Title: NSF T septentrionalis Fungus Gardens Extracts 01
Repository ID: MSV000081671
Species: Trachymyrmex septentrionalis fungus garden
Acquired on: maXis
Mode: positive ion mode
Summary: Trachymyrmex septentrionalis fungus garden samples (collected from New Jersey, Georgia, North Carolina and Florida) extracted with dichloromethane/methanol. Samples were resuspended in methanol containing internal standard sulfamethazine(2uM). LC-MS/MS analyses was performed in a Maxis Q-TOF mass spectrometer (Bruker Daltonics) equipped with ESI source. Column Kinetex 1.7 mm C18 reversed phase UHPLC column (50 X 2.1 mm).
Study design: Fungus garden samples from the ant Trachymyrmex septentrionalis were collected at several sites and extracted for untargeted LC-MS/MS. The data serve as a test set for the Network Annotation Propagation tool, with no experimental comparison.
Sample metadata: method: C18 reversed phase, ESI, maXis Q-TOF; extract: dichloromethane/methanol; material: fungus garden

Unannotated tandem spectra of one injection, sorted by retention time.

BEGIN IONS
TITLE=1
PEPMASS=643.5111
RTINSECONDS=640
643.5096 44
499.3821 64
498.3814 175
497.3795 524
427.1347 44
365.1880 75
338.2342 184
337.2347 753
193.1196 707
177.0887 999
END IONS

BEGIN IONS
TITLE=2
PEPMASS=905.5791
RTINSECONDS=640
905.5765 999
903.5618 97
902.0784 106
901.5908 79
628.2860 118
627.2838 223
626.2819 236
625.2999 79
567.2639 180
355.0655 127
END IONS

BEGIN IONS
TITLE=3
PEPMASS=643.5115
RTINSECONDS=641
498.3895 103
497.3917 327
435.3414 78
353.2619 190
338.2352 259
337.2339 999
209.1561 168
194.1219 183
193.1205 774
177.0902 876
END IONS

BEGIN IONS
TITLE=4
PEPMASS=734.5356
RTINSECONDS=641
734.5411 519
732.5607 471
719.5123 999
607.3928 853
593.3781 815
591.5389 520
467.2367 558
409.2716 460
327.2373 434
255.2098 418
END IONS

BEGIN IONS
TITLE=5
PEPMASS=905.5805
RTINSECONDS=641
905.5759 999
903.6017 125
902.6071 273
653.4882 115
628.2975 133
627.2714 416
626.2724 406
567.2604 483
451.2428 111
299.2049 152
END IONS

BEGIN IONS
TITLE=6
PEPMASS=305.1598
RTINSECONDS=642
305.1599 999
303.1383 127
244.2113 78
230.8939 97
224.8574 83
220.1118 99
218.1653 131
215.1648 98
205.1580 127
173.0938 150
END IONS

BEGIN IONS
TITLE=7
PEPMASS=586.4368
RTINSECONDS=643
583.5077 61
531.3821 57
530.3793 291
476.3168 48
475.3172 415
474.3148 999
420.2544 50
418.2508 301
342.2157 73
324.2092 53
END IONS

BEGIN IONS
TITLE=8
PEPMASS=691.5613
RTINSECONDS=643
689.5312 279
576.5121 554
575.5024 999
424.3702 208
423.3619 470
405.3500 386
263.2356 253
255.2215 214
215.0490 198
205.1682 200
END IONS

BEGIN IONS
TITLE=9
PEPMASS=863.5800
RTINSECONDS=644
863.5840 999
861.5750 520
803.5668 213
801.5711 213
738.5003 142
329.2497 225
312.1143 186
311.1165 145
279.1648 146
201.0894 152
END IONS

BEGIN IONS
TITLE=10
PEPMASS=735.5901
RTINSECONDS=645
735.5918 293
733.5414 336
651.5418 180
539.4017 153
521.3950 410
493.3937 185
409.2704 390
392.2629 444
391.2583 999
327.0832 173
END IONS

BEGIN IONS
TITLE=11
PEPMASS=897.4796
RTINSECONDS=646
731.4145 161
711.2728 183
676.3649 428
675.3481 406
620.2835 169
619.2897 883
565.2379 187
564.2324 195
563.2302 999
415.1760 429
END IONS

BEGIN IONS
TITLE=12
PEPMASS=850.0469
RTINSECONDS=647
808.9930 230
808.0099 999
676.0067 115
655.9810 121
406.2417 76
391.2602 82
362.1587 104
355.0865 102
355.0699 102
268.9703 96
END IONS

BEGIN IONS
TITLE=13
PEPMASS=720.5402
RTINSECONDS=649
720.5449 999
608.4193 387
565.4332 207
548.4292 183
454.3035 202
453.3109 305
452.2951 269
423.3552 518
392.2854 180
217.1545 194
END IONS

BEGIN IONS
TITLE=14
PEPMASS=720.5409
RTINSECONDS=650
720.5406 999
608.4171 440
577.5084 127
564.4369 134
496.2851 177
452.2981 226
424.3770 172
423.3683 351
409.3722 142
390.2600 150
END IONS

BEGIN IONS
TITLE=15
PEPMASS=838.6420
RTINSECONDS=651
838.6440 999
835.6078 141
761.6079 436
649.4936 170
565.4193 137
416.1836 134
383.1789 143
314.2746 151
252.1124 141
227.0298 153
END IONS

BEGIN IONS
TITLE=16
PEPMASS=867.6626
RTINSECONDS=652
865.6650 268
436.2358 417
381.1748 390
380.1688 958
364.1700 307
363.1628 451
362.1661 999
360.1480 312
334.1667 442
326.1403 406
END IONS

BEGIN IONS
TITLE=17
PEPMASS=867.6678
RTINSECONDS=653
436.2307 358
434.2153 92
381.1735 107
380.1700 656
363.1661 210
362.1608 999
360.1433 256
344.1433 138
316.1512 115
188.1439 93
END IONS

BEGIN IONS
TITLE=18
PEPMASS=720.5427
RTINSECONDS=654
720.5414 999
609.4196 300
608.4230 352
548.3933 129
496.2900 150
436.2706 83
424.3618 100
423.3600 187
390.2660 117
278.1336 66
END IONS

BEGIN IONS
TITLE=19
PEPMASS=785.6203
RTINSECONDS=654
442.2422 230
337.1571 222
336.2898 222
291.1669 261
276.2181 240
251.0998 292
226.1150 230
225.0950 361
203.1785 220
184.0750 999
END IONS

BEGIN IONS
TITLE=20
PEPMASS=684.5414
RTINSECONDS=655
682.5203 71
516.5112 69
403.3225 67
291.0675 69
249.1079 112
239.0550 999
221.0431 286
211.0960 82
211.0554 69
195.0685 191
END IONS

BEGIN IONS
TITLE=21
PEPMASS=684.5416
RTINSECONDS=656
313.1221 120
295.1190 104
257.0645 66
241.0701 84
240.0579 249
239.0564 999
222.0504 107
221.0459 345
195.0854 70
195.0634 73
END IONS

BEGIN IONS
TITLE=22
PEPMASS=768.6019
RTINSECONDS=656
577.5244 359
554.4109 318
480.3285 441
425.3063 257
424.2665 999
368.2069 285
350.1974 372
278.1422 396
267.0811 259
195.0020 285
END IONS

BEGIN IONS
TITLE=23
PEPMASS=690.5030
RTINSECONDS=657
690.4966 999
580.3893 73
579.3809 102
578.3775 169
577.3696 470
575.5059 289
423.3704 79
242.0690 86
241.0693 98
224.0592 70
END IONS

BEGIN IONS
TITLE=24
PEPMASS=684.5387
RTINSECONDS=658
295.1185 162
257.0625 197
241.0693 989
240.0580 140
239.0567 999
223.0618 463
222.0451 139
221.0457 979
197.0793 267
195.0679 562
END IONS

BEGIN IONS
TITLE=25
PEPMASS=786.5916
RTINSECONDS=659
786.5835 999
784.5616 196
557.4210 38
355.1697 48
336.1436 107
281.1052 65
247.1624 37
199.0828 35
184.0740 160
173.1051 44
END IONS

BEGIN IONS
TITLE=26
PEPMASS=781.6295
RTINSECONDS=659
597.4898 241
337.1440 281
336.1455 999
318.1319 190
316.1208 388
290.1365 617
279.0877 168
246.1528 273
244.1309 447
184.0736 868
END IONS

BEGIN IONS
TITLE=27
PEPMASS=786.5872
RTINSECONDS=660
786.5854 999
784.5685 219
336.1447 53
293.1566 33
281.1027 106
279.0872 71
263.1525 40
244.1266 38
225.0989 42
184.0739 98
END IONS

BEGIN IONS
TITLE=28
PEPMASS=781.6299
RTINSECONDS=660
392.2065 146
337.1459 353
336.1458 999
318.1350 262
316.1173 214
291.1425 223
290.1358 550
246.1492 475
244.1337 198
184.0722 802
END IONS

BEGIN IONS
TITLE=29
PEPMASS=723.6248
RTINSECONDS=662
721.5983 246
721.5373 152
720.6106 133
424.3649 289
423.3671 999
405.4370 107
339.2682 162
283.2098 106
259.2003 107
257.2245 124
END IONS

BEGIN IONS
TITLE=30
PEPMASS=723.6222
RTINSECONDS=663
721.5165 216
720.6094 321
524.4651 157
485.3498 133
453.3352 105
435.3245 135
424.3638 230
423.3637 999
314.1183 115
306.1392 109
END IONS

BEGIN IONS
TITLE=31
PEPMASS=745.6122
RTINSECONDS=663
743.5925 999
727.6302 214
705.3813 195
667.3715 197
373.2033 214
335.2205 290
325.2198 311
321.2408 573
219.1807 218
189.1633 220
END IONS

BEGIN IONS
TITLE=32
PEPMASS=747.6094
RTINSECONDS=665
747.6063 999
745.6005 201
744.5895 94
743.5920 77
734.5330 134
733.5233 104
593.3760 68
407.3762 56
362.2577 60
290.2158 99
END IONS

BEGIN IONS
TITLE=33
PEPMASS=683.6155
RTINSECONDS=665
241.0725 215
240.0566 176
239.2483 150
239.0564 999
223.0595 221
221.0456 342
209.1853 157
201.1675 156
195.0651 186
177.0583 165
END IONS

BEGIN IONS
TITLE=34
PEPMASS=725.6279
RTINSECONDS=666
463.4126 373
436.3837 294
436.3182 262
435.3906 285
435.3265 451
423.3581 999
417.3716 507
407.3272 250
237.2237 757
209.1932 571
END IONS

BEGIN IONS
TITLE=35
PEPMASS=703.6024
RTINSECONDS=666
639.4962 340
561.4852 524
412.3286 364
411.3242 999
407.3682 699
362.0381 340
359.0255 371
325.2133 330
279.2322 575
191.1815 599
END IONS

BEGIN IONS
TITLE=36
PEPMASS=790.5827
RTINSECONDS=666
790.5834 999
787.5743 140
787.3633 73
786.5864 179
617.4780 86
548.3915 96
536.3986 69
381.2442 90
350.2292 92
293.1778 111
END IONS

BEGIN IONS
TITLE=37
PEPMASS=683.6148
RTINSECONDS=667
683.6172 96
552.3289 135
551.3219 106
495.2649 129
260.2349 129
241.0715 271
239.0549 999
223.0584 182
221.0455 263
195.0654 131
END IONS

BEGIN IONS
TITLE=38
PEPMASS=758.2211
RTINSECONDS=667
417.0268 220
416.0345 260
415.0358 565
359.0261 806
355.0671 427
341.0146 218
299.0635 782
281.0501 227
239.0973 248
184.0740 999
END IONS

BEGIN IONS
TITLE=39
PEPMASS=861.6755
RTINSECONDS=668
861.6798 999
845.6572 63
779.6636 66
719.5098 66
710.4672 72
659.6290 93
639.5140 64
362.2233 69
270.0189 76
228.2092 74
END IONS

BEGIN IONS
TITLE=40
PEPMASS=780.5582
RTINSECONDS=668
777.5859 153
763.5676 149
721.4688 208
598.4869 249
597.7056 160
597.4855 472
575.4885 231
429.0869 163
355.0807 160
184.0739 999
END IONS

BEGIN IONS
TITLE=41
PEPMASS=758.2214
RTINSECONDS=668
415.0391 566
359.0283 613
355.0735 427
341.0180 407
300.0612 446
299.0630 999
281.0520 512
239.0935 364
225.0425 368
184.0732 819
END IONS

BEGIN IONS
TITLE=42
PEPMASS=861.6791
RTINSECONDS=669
861.6827 999
719.5291 84
710.6417 94
519.3525 179
417.1868 77
354.2060 79
352.1809 74
345.2211 75
319.2321 112
228.1803 77
END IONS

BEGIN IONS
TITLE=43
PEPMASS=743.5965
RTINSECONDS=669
743.5910 999
741.6189 149
741.5682 327
741.5137 211
576.9839 134
435.3938 110
319.2264 356
283.2594 122
255.2054 115
204.1790 211
END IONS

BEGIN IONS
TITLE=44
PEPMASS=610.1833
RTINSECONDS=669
418.9926 193
400.9876 181
357.0674 215
356.0714 379
355.0704 999
299.0617 387
285.0116 484
281.0509 162
266.9999 206
239.0950 361
END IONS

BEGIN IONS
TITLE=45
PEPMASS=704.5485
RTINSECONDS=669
462.2816 531
434.2899 719
407.3753 480
355.0688 282
350.1583 305
322.1638 877
305.1540 272
304.1523 613
286.1425 999
263.1298 282
END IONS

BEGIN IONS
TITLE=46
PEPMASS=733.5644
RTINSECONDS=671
733.5737 999
731.5543 186
729.5635 113
679.4279 112
593.3782 155
591.5206 115
590.4042 115
589.5534 140
475.3213 110
392.2513 111
END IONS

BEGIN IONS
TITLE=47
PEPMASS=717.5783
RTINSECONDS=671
717.5735 999
715.6234 366
715.5524 941
562.4321 587
459.3204 512
423.3591 924
309.2029 416
267.2169 433
219.0694 425
207.0378 466
END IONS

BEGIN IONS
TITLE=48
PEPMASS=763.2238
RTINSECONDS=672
760.5907 276
759.5925 276
361.0239 408
359.0313 430
357.0681 453
301.0598 388
300.0654 380
299.0591 999
239.0948 316
221.0844 271
END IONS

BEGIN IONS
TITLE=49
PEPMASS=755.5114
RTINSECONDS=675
755.5206 379
751.5707 121
359.0271 379
356.0675 161
341.1875 114
299.0639 558
295.2383 112
281.0515 305
192.0002 110
184.0712 999
END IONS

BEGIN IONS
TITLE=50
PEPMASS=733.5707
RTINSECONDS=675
733.5693 999
731.5907 208
729.9000 77
521.3952 83
342.2542 82
310.3056 76
295.2450 92
290.2261 77
229.1583 121
199.0662 97
END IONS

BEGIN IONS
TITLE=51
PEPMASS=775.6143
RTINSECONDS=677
775.6224 573
773.6007 409
717.5766 299
716.5678 999
715.5687 778
437.3515 206
431.0777 170
357.0748 393
303.1537 160
299.0622 181
END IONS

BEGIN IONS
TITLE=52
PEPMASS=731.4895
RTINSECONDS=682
722.3772 217
721.3908 252
720.3868 234
691.9175 245
687.4456 489
686.4400 999
648.4230 327
607.3859 229
552.3385 280
495.2632 202
END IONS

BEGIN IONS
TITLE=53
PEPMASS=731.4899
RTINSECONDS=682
692.8962 180
688.4560 185
687.4438 999
686.4380 698
647.4196 346
608.3888 215
607.3903 552
579.8583 183
551.3315 254
385.2509 175
END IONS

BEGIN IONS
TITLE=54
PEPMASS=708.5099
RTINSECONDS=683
687.4417 250
663.4437 273
608.3925 218
607.3909 827
552.3304 298
551.3274 999
496.2629 328
495.2681 381
455.3464 260
357.0750 202
END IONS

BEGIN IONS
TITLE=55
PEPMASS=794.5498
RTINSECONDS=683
665.5414 120
664.4548 199
663.4520 217
608.3929 446
607.3916 999
553.3413 97
552.3316 312
551.3277 674
495.2686 238
434.0312 86
END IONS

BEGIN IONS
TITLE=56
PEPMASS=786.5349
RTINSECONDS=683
664.4589 329
609.3973 213
608.3840 411
607.3941 999
552.3381 268
551.3253 827
496.2612 244
495.2612 687
268.1384 203
184.0729 520
END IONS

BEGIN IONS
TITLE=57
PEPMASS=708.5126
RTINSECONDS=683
705.5399 133
664.4440 199
663.4801 206
663.4417 153
608.3926 318
607.3889 999
553.3262 183
552.3331 164
551.3246 540
495.2707 370
END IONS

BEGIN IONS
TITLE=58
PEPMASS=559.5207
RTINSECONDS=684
559.5177 999
524.4625 41
515.3209 47
479.4336 26
351.0922 37
331.2470 47
215.1847 42
183.0954 68
END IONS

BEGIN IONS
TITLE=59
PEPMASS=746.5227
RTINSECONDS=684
744.5856 167
743.5887 246
743.5131 208
715.5671 287
686.4355 435
685.4374 999
663.4557 179
608.3885 216
607.3806 225
551.3192 259
END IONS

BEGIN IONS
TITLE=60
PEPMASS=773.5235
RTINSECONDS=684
773.5125 180
771.5963 304
755.3430 198
716.5588 548
715.5721 999
607.3930 258
535.9647 195
534.9767 187
355.0666 210
299.0671 173
END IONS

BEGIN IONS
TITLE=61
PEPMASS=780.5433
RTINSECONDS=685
715.5629 401
664.4609 275
663.4625 352
608.3888 589
607.3923 999
552.3248 449
551.3356 319
495.2617 981
356.0761 321
184.0739 762
END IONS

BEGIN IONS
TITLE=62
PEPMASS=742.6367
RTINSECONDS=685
686.4430 347
685.4316 619
551.3281 352
423.3581 676
405.3571 999
306.2787 334
218.1655 306
217.1994 416
217.1557 293
191.1775 418
END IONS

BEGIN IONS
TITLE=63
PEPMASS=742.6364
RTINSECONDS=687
686.4293 275
685.4274 255
599.4995 575
423.3607 492
415.2670 255
415.0476 346
405.3535 999
256.2129 320
199.1503 315
179.1699 309
END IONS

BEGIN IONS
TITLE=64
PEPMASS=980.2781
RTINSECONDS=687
540.9386 234
504.1125 364
429.0844 480
360.0277 281
355.0728 999
300.0590 511
299.0621 734
281.0513 252
239.0919 486
221.0841 252
END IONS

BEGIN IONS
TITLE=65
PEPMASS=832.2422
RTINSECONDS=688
419.0061 270
415.0328 402
359.0266 341
357.0696 352
356.0703 382
355.0690 999
300.0667 261
299.0619 862
281.0520 285
239.0951 502
END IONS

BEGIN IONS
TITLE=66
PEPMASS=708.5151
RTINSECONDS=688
706.5853 348
706.5477 355
705.6210 270
705.5392 999
705.4703 375
607.3909 235
551.3285 229
495.2720 371
454.3394 217
227.0357 217
END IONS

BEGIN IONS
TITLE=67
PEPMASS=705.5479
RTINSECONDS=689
705.5397 999
495.2719 228
359.2762 246
359.0378 340
355.0684 401
258.2285 199
256.2147 218
229.0727 234
223.0656 214
203.1767 210
END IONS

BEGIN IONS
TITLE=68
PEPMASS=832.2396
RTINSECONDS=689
415.0372 358
359.0294 219
356.0733 319
355.0695 999
299.0600 485
285.0060 147
281.0508 255
240.0962 166
239.0948 422
221.0864 204
END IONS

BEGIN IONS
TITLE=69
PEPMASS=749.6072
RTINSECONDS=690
749.6027 999
747.5884 413
746.5614 271
745.5923 283
717.5812 444
715.5701 163
607.3804 160
593.3917 159
495.2733 159
337.2350 203
END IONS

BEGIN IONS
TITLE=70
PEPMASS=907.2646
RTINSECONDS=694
625.2654 226
429.0856 717
373.0821 262
360.0302 328
359.0310 486
356.0724 323
355.0676 999
295.1002 236
281.0493 295
221.0895 237
END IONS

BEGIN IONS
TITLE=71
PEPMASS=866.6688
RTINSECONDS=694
866.6754 999
822.9822 140
745.5797 112
733.5627 132
554.0127 221
471.8076 132
468.9617 128
453.2374 138
374.1122 179
355.0888 195
END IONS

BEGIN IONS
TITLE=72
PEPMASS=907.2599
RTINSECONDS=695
431.0897 183
430.0881 359
429.0880 585
415.0336 235
359.0280 299
357.0649 378
355.0721 999
299.0626 619
239.0952 589
225.0543 146
END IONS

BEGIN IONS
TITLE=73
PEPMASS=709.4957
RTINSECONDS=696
707.6284 154
706.5110 143
642.4863 132
641.5126 999
613.0298 182
394.3633 167
377.3280 186
287.1171 156
255.2259 141
201.1613 156
END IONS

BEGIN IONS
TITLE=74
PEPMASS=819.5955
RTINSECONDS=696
819.5933 999
817.5808 400
660.5201 184
588.5168 123
551.0113 123
550.4206 123
504.4057 114
438.2879 107
389.1292 107
263.2554 124
END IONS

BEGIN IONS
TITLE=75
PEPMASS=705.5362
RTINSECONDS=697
705.5425 999
702.5671 319
641.5018 190
589.5187 355
357.0658 268
356.0693 368
355.0817 212
350.1512 239
251.2045 278
195.1365 198
END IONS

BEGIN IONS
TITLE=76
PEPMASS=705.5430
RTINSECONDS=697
705.5414 999
703.6203 178
702.5900 171
675.5042 138
641.5195 153
454.9991 172
429.1051 148
387.2942 157
297.1667 233
262.2347 136
END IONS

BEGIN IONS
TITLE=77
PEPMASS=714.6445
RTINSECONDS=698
597.4786 927
542.9756 744
459.3346 536
393.3517 516
357.1577 522
355.0718 522
293.2074 561
257.2391 575
233.1925 999
191.1786 973
END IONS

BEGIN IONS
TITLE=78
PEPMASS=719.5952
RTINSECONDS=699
719.6013 999
717.5767 708
716.5601 284
702.5753 126
599.5035 206
463.3561 139
462.2061 151
293.2108 150
279.2249 132
265.2539 137
END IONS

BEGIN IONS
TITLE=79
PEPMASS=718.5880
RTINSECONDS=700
718.5942 999
716.5722 179
715.5616 310
622.5233 112
463.3595 136
423.3571 237
279.2341 114
277.2191 97
275.2584 97
225.1594 100
END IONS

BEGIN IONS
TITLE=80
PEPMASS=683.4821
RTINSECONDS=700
664.4561 334
616.4904 875
615.5019 842
608.4005 373
554.3576 331
551.3274 711
495.2682 999
300.2956 632
282.2789 659
175.1443 344
END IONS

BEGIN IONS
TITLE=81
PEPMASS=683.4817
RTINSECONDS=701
663.4449 415
615.4900 999
607.3951 407
552.3322 349
551.3248 424
495.2608 369
389.2449 383
380.2461 424
311.1465 264
245.1954 270
END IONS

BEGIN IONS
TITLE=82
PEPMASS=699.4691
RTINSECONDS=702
696.4862 208
679.6105 206
642.5097 184
641.5082 999
599.4949 184
409.3843 166
407.3342 165
359.0226 276
355.0626 183
233.1527 392
END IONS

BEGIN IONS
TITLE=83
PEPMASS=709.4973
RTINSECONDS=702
707.6229 147
707.4526 106
705.8072 124
642.5145 158
641.5068 999
595.3837 118
569.2762 113
451.3170 136
310.2708 116
217.1633 144
END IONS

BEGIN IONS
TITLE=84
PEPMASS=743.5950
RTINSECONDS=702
743.5955 999
741.5759 176
741.4953 103
740.5607 95
682.5640 85
453.3311 88
423.3549 109
335.2206 109
246.2286 92
217.1587 127
END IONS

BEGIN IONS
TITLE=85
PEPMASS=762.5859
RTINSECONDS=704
762.5851 999
651.4598 291
650.4543 319
621.4825 111
606.4755 153
605.4515 126
507.3423 135
409.2015 121
321.3208 119
184.0720 186
END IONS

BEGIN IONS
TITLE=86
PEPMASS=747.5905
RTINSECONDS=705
747.5924 999
745.6075 497
745.5441 203
744.5206 277
743.5894 209
599.5037 157
596.3410 175
451.3539 213
293.2095 184
292.2388 155
END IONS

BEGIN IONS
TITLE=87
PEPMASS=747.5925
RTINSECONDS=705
747.6003 999
745.5883 310
744.5697 487
743.6027 262
729.5470 262
718.5790 221
717.5682 366
715.5672 331
677.5856 350
676.5815 437
END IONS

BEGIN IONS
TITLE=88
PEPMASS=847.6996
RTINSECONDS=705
847.7003 999
845.6619 220
845.0946 210
844.0676 265
721.4656 176
479.3584 199
376.1797 177
359.0205 184
357.0651 156
206.1447 176
END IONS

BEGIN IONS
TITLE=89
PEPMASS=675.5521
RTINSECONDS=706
675.5513 999
673.6331 75
673.5170 109
673.4295 75
672.5794 109
615.5056 117
601.5244 66
575.4987 82
475.3668 83
215.1452 82
END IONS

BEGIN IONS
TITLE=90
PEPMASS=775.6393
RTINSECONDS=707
775.6368 999
773.6036 164
721.5672 44
691.5220 45
359.0296 43
356.0662 52
355.0648 176
300.0537 44
299.0614 80
285.0083 95
END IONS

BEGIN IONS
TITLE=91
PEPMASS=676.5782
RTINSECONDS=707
676.5829 999
674.5594 64
673.6497 73
663.4452 156
616.4977 55
597.4095 48
548.9657 59
495.2682 156
318.9713 53
237.1660 66
END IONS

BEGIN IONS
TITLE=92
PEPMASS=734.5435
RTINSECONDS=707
731.5731 185
698.5370 81
697.5413 91
678.5925 135
677.5864 320
676.7346 92
676.5822 999
293.2115 85
277.2211 84
259.1249 75
END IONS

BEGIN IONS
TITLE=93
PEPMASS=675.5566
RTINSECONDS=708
675.5570 999
673.6342 119
549.4775 74
399.2848 95
360.2156 69
335.2775 83
329.2230 80
327.2296 83
300.2944 114
248.2566 84
END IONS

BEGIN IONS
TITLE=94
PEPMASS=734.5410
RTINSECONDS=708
732.6088 116
698.5312 166
697.5354 94
677.5820 424
676.5867 999
445.3465 90
282.2774 91
271.2395 91
209.1104 107
201.1774 91
END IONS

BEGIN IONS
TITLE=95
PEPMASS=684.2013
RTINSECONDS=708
430.0908 160
429.0865 293
360.0278 281
359.0284 999
355.0711 485
341.0161 408
299.0608 262
285.0071 176
239.0947 277
225.0428 312
END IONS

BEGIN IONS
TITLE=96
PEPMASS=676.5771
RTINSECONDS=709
676.5717 999
675.0587 116
674.6953 111
674.5409 136
673.6531 118
606.5391 85
551.3504 139
516.4437 100
495.2800 87
331.1521 92
END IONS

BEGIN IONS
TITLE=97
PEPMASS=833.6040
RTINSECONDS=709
833.6067 999
831.5991 350
797.6250 326
586.5308 194
467.3586 196
429.0829 166
415.0484 164
373.0786 358
355.0776 194
285.1065 194
END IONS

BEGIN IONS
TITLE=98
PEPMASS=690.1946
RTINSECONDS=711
433.0876 441
432.0874 286
431.0831 999
430.0858 331
402.9826 284
363.0277 252
361.0242 397
358.0673 242
356.0728 299
343.0185 239
END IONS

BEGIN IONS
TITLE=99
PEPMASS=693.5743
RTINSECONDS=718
690.5453 158
678.5748 154
677.5738 146
597.4878 346
578.4969 119
576.5038 170
575.4997 999
405.3502 150
241.1922 166
181.1020 139
END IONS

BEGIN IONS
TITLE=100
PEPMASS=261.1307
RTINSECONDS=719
261.1272 999
259.2099 121
259.1189 99
235.0795 68
210.8867 85
190.1259 53
188.1295 66
184.0975 165
174.1322 134
174.1023 140
END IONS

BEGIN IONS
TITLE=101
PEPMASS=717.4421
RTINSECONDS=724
717.4406 999
715.5563 118
621.4855 126
601.5216 114
600.5123 112
599.5044 136
597.4883 117
574.4824 123
461.2067 309
437.2022 173
END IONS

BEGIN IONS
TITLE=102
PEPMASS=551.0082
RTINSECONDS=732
536.9963 710
526.1699 741
511.7722 905
496.9627 812
476.2236 749
425.7076 773
370.4442 710
312.1366 702
301.2958 765
283.8575 999
END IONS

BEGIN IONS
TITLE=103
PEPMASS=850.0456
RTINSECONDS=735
847.5354 113
845.1287 117
809.0182 315
808.0021 999
774.9321 111
765.5765 124
763.9387 94
643.3574 96
259.1284 101
249.9039 96
END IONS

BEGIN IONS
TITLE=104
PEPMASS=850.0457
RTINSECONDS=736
808.9993 167
808.0040 999
759.0328 94
736.9793 88
579.5544 77
575.5109 99
535.2004 107
480.9827 88
354.9491 81
214.9288 113
END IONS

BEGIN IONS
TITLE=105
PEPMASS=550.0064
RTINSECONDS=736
498.1287 642
481.7358 999
464.7409 708
433.4842 681
417.8335 642
396.1581 661
389.3043 681
336.7457 880
286.0785 661
181.0079 668
END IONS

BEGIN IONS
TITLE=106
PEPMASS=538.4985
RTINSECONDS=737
531.6429 878
483.7174 825
479.2329 895
453.9464 764
447.8341 921
435.9872 860
414.2814 999
410.8355 799
373.0663 799
209.9957 764
END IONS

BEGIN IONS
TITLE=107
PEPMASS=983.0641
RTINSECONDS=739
944.0165 108
925.9394 152
923.0018 190
922.0126 999
869.0164 127
815.9500 116
796.7662 101
508.8272 126
487.1835 134
483.9575 112
END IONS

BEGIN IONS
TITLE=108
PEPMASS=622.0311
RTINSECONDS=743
622.0298 999
542.1986 80
540.0096 130
526.0118 81
511.2377 77
489.1472 84
477.9873 123
436.2966 72
425.2320 78
335.1687 90
END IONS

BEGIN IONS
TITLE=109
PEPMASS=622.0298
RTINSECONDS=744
622.0332 999
558.0353 149
540.0046 137
536.0694 128
502.6653 129
480.8448 139
477.9929 142
416.9942 131
322.9163 125
307.3705 140
END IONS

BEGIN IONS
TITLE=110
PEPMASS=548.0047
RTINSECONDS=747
508.8987 536
479.0114 681
462.1016 642
438.9742 622
436.9627 695
414.4006 576
400.4124 840
385.4678 999
366.9447 522
260.9215 556
END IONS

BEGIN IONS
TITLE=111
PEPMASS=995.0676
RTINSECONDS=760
923.0116 496
922.0179 999
845.9626 134
789.9731 176
725.8402 138
676.6189 125
543.7959 151
457.9528 163
451.4749 199
209.0771 197
END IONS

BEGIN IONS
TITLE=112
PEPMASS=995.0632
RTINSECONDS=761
924.0140 118
923.0176 172
922.0117 999
898.4403 137
808.0112 112
740.8543 124
708.8138 99
448.8107 127
302.0897 167
289.0899 153
END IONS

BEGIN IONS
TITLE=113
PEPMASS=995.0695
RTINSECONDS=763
923.0019 280
922.0122 999
864.6644 123
820.7580 94
808.0443 98
786.8906 124
760.7726 104
737.8246 97
732.7595 107
323.9389 87
END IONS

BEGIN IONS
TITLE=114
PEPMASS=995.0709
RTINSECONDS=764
923.0302 221
922.0102 999
908.1511 109
799.8622 108
711.9462 90
701.8703 141
600.8167 127
538.7025 95
325.1180 92
188.0387 113
END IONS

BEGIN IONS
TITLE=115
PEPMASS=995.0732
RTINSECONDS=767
923.0646 137
922.9933 320
922.0089 999
819.7198 118
745.1623 145
695.7906 168
480.5031 172
453.3250 178
414.3657 223
185.0500 221
END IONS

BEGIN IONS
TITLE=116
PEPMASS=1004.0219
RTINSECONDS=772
945.0219 316
943.9968 999
808.6714 139
763.4194 151
738.1597 167
708.7742 119
610.7142 117
590.9194 137
481.9268 197
471.0446 199
END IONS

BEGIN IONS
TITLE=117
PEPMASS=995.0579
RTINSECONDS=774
923.0023 127
922.0790 180
922.0128 999
793.7419 96
633.9296 84
600.6912 86
459.7843 80
424.8652 132
418.3750 86
409.0396 107
END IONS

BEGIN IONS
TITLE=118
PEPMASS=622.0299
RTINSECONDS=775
622.0251 999
558.0120 170
539.9991 110
529.4737 96
472.9049 96
424.9160 108
408.7244 102
393.1872 110
351.9617 95
239.0904 94
END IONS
